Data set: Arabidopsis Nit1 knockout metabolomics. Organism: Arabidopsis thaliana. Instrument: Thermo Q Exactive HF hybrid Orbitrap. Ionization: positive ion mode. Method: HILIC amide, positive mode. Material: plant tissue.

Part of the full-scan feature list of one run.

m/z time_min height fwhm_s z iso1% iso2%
149.0599 1.02 1.5e6 2 - - -
183.0655 1.02 1.3e6 2 - - -
211.0969 1.02 1.0e6 2 - - -
318.2280 1.02 9.1e5 2 1 18 -
670.3654 1.02 8.9e5 2 1 26 -
124.0871 1.02 8.1e5 8 - - -
109.1014 1.02 6.2e5 4 - - -
180.1597 1.02 4.0e6 2 1 9 -
107.0704 1.02 2.0e6 4 - - -
272.2588 1.02 1.9e6 2 1 18 -
201.0484 1.02 1.7e6 2 - - -
230.2118 1.02 1.0e6 2 - - -
243.2071 1.02 8.5e5 2 - - -
225.1965 1.02 7.9e5 3 - - -
730.3406 1.02 6.9e5 2 1 39 -
600.4181 1.02 6.5e5 2 1 44 -
421.1335 1.02 6.2e5 2 - - -
242.2118 1.02 6.1e5 2 - - -
211.1696 1.03 1.3e6 2 - - -
714.3919 1.03 1.2e6 2 1 40 -
250.1782 1.03 1.2e6 2 - - -
224.1860 1.03 1.0e6 3 - - -
391.1230 1.03 1.0e6 2 - - -
193.1590 1.03 9.6e5 2 - - -
266.1523 1.03 8.7e5 2 - - -
432.2386 1.03 8.5e5 2 1 27 -
273.2541 1.03 8.0e5 2 - - -
272.1497 1.03 6.6e5 3 - - -
396.1561 1.03 5.9e5 2 - - -
318.1243 1.03 5.9e5 2 - - -
175.1484 1.03 5.8e5 2 - - -
256.1547 1.04 4.9e6 2 1 14 -
95.0857 1.04 7.3e5 7 - - -
277.0841 1.04 5.5e5 2 - - -
223.0604 1.05 4.0e6 2 - - -
187.1154 1.05 3.3e6 2 1 11 -
146.0603 1.05 2.2e6 2 - - -
203.0818 1.05 1.4e6 2 - - -
221.0748 1.05 1.4e6 2 - - -
89.0598 1.05 9.7e5 4 - - -
220.1084 1.05 8.3e5 2 - - -
514.2402 1.05 4.2e6 2 1 29 -
363.1599 1.05 3.1e6 2 - - -
183.1019 1.05 3.0e6 2 - - -
166.1440 1.05 2.8e6 2 - - -
176.0709 1.05 2.5e6 2 - - -
160.0759 1.05 1.8e6 8 1 8 -
364.1656 1.05 1.6e6 2 - - -
130.0653 1.05 1.4e6 6 - - -
222.0784 1.05 6.7e5 2 - - -
236.0930 1.06 4.4e6 3 1 13 -
200.1650 1.06 3.8e6 2 - - -
235.1367 1.06 2.5e6 2 - - -
190.1262 1.06 1.6e6 1 - - -
335.2222 1.06 8.4e5 1 - - -
519.1954 1.06 7.0e5 2 - - -
142.1229 1.06 5.8e5 9 - - -
498.2914 1.08 3.8e6 3 1 23 -
309.2277 1.08 7.3e5 2 - - -
251.1857 1.08 4.2e6 3 1 15 -
403.2454 1.08 2.3e6 2 - - -
425.2274 1.08 2.2e6 2 - - -
187.1026 1.08 1.7e6 2 - - -
198.6784 1.08 1.5e6 3 - - -
232.1199 1.08 1.1e6 4 - - -
63.9984 1.08 1.0e6 3 - - -
202.9209 1.08 9.5e5 2 - - -
242.0796 1.08 8.2e5 2 - - -
96.0809 1.08 8.1e5 3 - - -
93.0701 1.08 7.3e5 2 - - -
121.1013 1.08 7.3e5 3 - - -
204.5505 1.08 5.7e5 3 - - -
260.1795 1.09 8.3e5 3 - - -
200.5861 1.09 7.2e5 2 - - -
237.0695 1.10 9.4e5 1 - - -
400.1240 1.10 9.1e5 1 - - -
194.0473 1.10 6.2e5 2 - - -
118.0653 1.10 2.3e6 16 - - -
131.0605 1.10 1.9e6 2 - - -
391.1227 1.10 1.6e6 2 - - -
135.1017 1.10 1.3e6 2 - - -
471.3799 1.10 1.0e6 2 - - -
111.0918 1.10 7.0e5 7 - - -
246.1636 1.10 6.3e5 3 - - -
124.1123 1.11 4.6e6 2 - - -
119.0527 1.11 3.6e6 2 - - -
179.0350 1.11 2.4e6 2 - - -
226.0664 1.11 2.2e6 2 - - -
189.1099 1.11 2.0e6 2 - - -
210.0928 1.11 1.9e6 2 - - -
361.1124 1.11 1.3e6 2 1 26 -
71.9905 1.11 1.2e6 2 - - -
223.0936 1.11 8.7e5 2 - - -
173.0712 1.11 8.3e5 2 - - -
118.0686 1.11 6.5e5 2 - - -
164.0201 1.12 4.5e6 2 - - -
172.1334 1.12 4.4e6 2 1 12 -
233.1686 1.12 3.4e6 2 - - -
144.9823 1.12 2.3e6 4 - - -
607.2921 1.12 2.0e6 2 1 44 -
390.1674 1.12 1.0e6 2 - - -
240.1444 1.12 9.0e5 2 - - -
332.1397 1.12 8.1e5 2 - - -
105.0371 1.12 7.1e5 2 - - -
145.0683 1.12 6.9e5 2 - - -
461.3638 1.12 6.0e5 2 - - -
117.1024 1.12 5.5e5 2 - - -
94.0653 1.13 1.4e6 2 - - -
109.1014 1.13 7.0e5 3 - - -
186.1494 1.13 6.3e5 2 - - -
586.3440 1.13 2.1e6 2 1 33 -
203.0818 1.13 9.5e5 2 - - -
216.1055 1.13 8.7e5 2 - - -
122.0715 1.13 8.6e5 2 - - -
111.1170 1.13 7.5e5 2 - - -
483.3770 1.13 7.2e5 1 - - -
108.0558 1.13 7.0e5 2 - - -
180.0690 1.14 3.0e6 2 - - -
364.1661 1.14 8.8e5 3 - - -
159.1130 1.14 8.8e5 2 - - -
402.2525 1.14 8.4e5 1 - - -
321.1129 1.14 6.3e5 2 - - -
230.2120 1.14 5.6e5 2 - - -
87.0265 1.15 3.4e6 2 - - -
110.0966 1.15 9.8e5 2 - - -
132.0521 1.15 8.4e5 2 - - -
196.0770 1.15 8.1e5 2 - - -
83.0493 1.15 7.5e5 2 - - -
219.1529 1.15 6.2e5 2 - - -
334.1554 1.16 3.6e6 2 - - -
304.1450 1.16 2.1e6 2 1 20 -
130.0653 1.16 1.4e6 6 - - -
158.1178 1.16 8.9e5 2 - - -
217.0975 1.16 7.6e5 2 - - -
505.3899 1.16 7.2e5 2 2 70 -
214.0778 1.16 5.9e5 2 - - -
193.1437 1.16 4.1e6 2 1 10 -
138.1126 1.16 2.1e6 2 - - -
193.0896 1.16 1.2e6 2 - - -
210.1703 1.16 1.2e6 2 - - -
89.0598 1.16 7.9e5 2 - - -
630.3706 1.16 7.6e5 2 - - -
214.1020 1.16 5.4e5 3 - - -
216.1961 1.17 4.3e6 2 - - -
117.0370 1.17 3.4e6 2 - - -
177.0946 1.17 3.0e6 2 - - -
170.1177 1.17 2.3e6 7 - - -
559.1929 1.17 1.1e6 2 1 30 -
96.0809 1.18 4.8e6 2 1 6 -
118.0653 1.18 1.8e6 10 - - -
527.4039 1.18 1.1e6 2 2 48 -
97.0762 1.18 9.6e5 3 - - -
446.2789 1.18 9.0e5 2 - - -
542.1663 1.18 8.5e5 2 - - -
244.1912 1.18 5.9e5 2 - - -
198.0352 1.19 3.8e6 2 1 10 -
115.0578 1.19 3.4e6 2 - - -
182.0613 1.19 3.2e6 2 - - -
177.1057 1.19 2.6e6 2 - - -
143.0527 1.19 2.2e6 2 - - -
465.1663 1.19 1.8e6 2 1 23 -
112.0758 1.19 1.4e6 2 - - -
154.1231 1.19 9.8e5 2 - - -
159.5233 1.19 8.6e5 2 - - -
387.1441 1.19 6.4e5 2 - - -
186.1127 1.19 6.4e5 2 - - -
145.0554 1.19 5.5e5 2 - - -
195.1242 1.19 4.3e6 2 - - -
275.1249 1.19 2.6e6 2 - - -
126.0915 1.19 2.5e6 2 - - -
161.0761 1.19 1.6e6 2 - - -
549.4165 1.19 1.3e6 2 2 52 -
364.1661 1.19 1.0e6 2 1 39 -
92.0370 1.19 9.9e5 3 - - -
458.3220 1.19 8.9e5 2 - - -
293.0815 1.19 8.5e5 2 - - -
513.3874 1.19 8.3e5 2 - - -
95.0493 1.19 7.3e5 2 - - -
88.0758 1.20 4.7e6 9 - - -
119.0527 1.20 1.2e6 2 - - -
430.0984 1.20 1.2e6 2 - - -
115.0755 1.20 1.1e6 2 - - -
272.2223 1.21 3.5e6 2 - - -
158.0965 1.21 3.2e6 2 - - -
336.1081 1.21 1.1e6 2 - - -
82.0652 1.22 2.9e6 3 - - -
219.1051 1.22 1.3e6 2 - - -
148.2206 1.22 1.1e6 2 - - -
189.0661 1.22 1.0e6 2 - - -
63.9982 1.23 3.8e6 2 - - -
85.0108 1.23 2.0e6 3 - - -
145.5805 1.23 1.6e6 2 - - -
143.9527 1.23 1.2e6 2 - - -
62.9904 1.23 1.2e6 2 - - -
313.1017 1.23 6.4e5 2 - - -
103.0379 1.23 2.2e6 2 - - -
145.5779 1.23 2.2e6 2 - - -
81.0336 1.23 2.1e6 3 - - -
65.0059 1.23 2.0e6 3 - - -
146.5505 1.23 1.8e6 2 - - -
